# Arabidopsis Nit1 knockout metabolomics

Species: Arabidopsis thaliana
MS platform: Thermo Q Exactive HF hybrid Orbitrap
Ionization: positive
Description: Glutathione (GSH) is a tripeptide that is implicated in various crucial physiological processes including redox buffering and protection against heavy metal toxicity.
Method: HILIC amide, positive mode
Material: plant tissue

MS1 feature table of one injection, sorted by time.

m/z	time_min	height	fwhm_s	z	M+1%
88.076	0.07	4.2e6	2	-	-
130.050	0.08	1.9e6	14	-	-
61.040	0.09	1.7e6	6	-	-
88.076	0.11	4.2e6	3	-	-
163.133	0.13	2.4e6	9	-	-
118.065	0.16	1.9e6	4	-	-
88.076	0.20	4.2e6	9	-	-
118.065	0.20	1.9e6	11	-	-
61.040	0.25	1.5e6	3	-	-
146.064	0.26	4.9e6	3	-	-
88.076	0.34	4.2e6	5	-	-
130.050	0.40	1.9e6	12	-	-
118.065	0.40	1.7e6	3	-	-
61.040	0.43	1.8e6	5	-	-
88.076	0.47	4.1e6	6	-	-
144.982	0.47	3.0e6	11	-	-
163.133	0.47	2.4e6	39	-	-
118.065	0.47	1.9e6	11	-	-
118.065	0.54	1.9e6	4	-	-
61.040	0.55	1.6e6	2	-	-
130.159	0.55	1.7e6	30	-	-
92.037	0.55	1.3e6	3	-	-
88.076	0.58	4.0e6	3	-	-
61.040	0.59	1.6e6	2	-	-
61.040	0.62	1.6e6	1	-	-
130.050	0.66	1.7e6	10	-	-
146.064	0.67	4.8e6	20	-	-
88.076	0.68	4.2e6	5	-	-
61.040	0.73	1.4e6	3	-	-
88.076	0.75	4.1e6	5	-	-
88.076	0.79	4.1e6	2	-	-
130.050	0.79	1.6e6	2	-	-
102.128	0.80	4.0e6	27	-	-
88.076	0.81	4.3e6	3	-	-
144.982	0.82	2.9e6	4	-	-
130.050	0.82	1.6e6	8	-	-
61.040	0.82	1.6e6	14	-	-
680.481	0.87	6.6e6	2	1	47
610.185	0.87	1.4e6	2	1	59
608.525	0.88	9.8e5	2	1	48
391.285	0.88	2.3e6	2	1	24
371.316	0.88	1.6e6	2	1	22
518.369	0.88	1.3e6	2	1	30
359.280	0.89	8.9e6	2	1	21
403.233	0.89	2.4e6	2	1	21
397.235	0.89	1.2e6	2	1	24
385.199	0.90	2.9e6	2	1	20
149.023	0.90	2.5e6	1	1	11
369.225	0.90	1.7e6	2	1	20
155.070	0.90	1.6e6	2	1	9
279.159	0.91	5.3e6	2	1	17
229.180	0.91	1.0e6	2	-	-
607.292	0.92	2.8e6	2	1	39
231.159	0.92	1.2e6	2	-	-
267.172	0.92	1.9e6	2	-	-
160.076	0.93	7.2e6	2	1	11
118.065	0.94	1.9e6	6	-	-
236.113	0.94	1.3e6	2	-	-
244.191	0.95	6.7e6	2	1	13
338.342	0.95	5.1e6	2	1	23
235.148	0.95	2.6e6	2	1	12
209.154	0.95	1.8e6	3	1	14
130.050	0.95	1.4e6	2	-	-
424.283	0.95	1.3e6	2	1	25
209.178	0.95	1.0e6	2	-	-
237.070	0.95	7.0e6	2	1	11
187.127	0.95	6.0e6	2	-	-
247.227	0.95	2.5e6	2	1	14
208.170	0.95	2.4e6	2	1	10
176.071	0.96	2.9e6	2	-	-
144.982	0.96	2.8e6	10	-	-
158.154	0.96	2.1e6	2	1	9
264.254	0.96	1.8e6	2	-	-
202.144	0.96	1.2e6	2	-	-
354.337	0.97	3.6e6	2	1	26
239.128	0.97	2.9e6	2	1	13
223.054	0.97	2.7e6	2	-	-
163.075	0.97	2.1e6	2	-	-
192.139	0.97	9.9e5	2	-	-
217.107	0.98	3.9e6	2	1	11
332.280	0.98	2.4e6	2	1	19
234.134	0.98	2.0e6	2	-	-
130.065	0.98	1.6e6	2	-	-
310.223	0.98	1.5e6	2	-	-
183.078	0.98	1.4e6	3	-	-
293.196	0.98	1.3e6	2	-	-
101.060	0.99	2.3e6	2	1	8
252.181	0.99	1.9e6	2	1	9
279.181	0.99	1.2e6	2	1	12
296.207	0.99	1.1e6	3	1	16
169.086	0.99	1.1e6	2	-	-
179.064	0.99	9.9e5	2	-	-
235.154	0.99	4.4e6	2	1	13
337.199	0.99	1.3e6	2	-	-
376.306	0.99	1.3e6	2	1	17
221.139	1.00	1.4e6	3	1	12
225.149	1.00	1.3e6	3	1	15
422.375	1.00	1.2e6	2	-	-
238.165	1.00	1.1e6	3	-	-
228.087	1.00	1.0e6	2	-	-
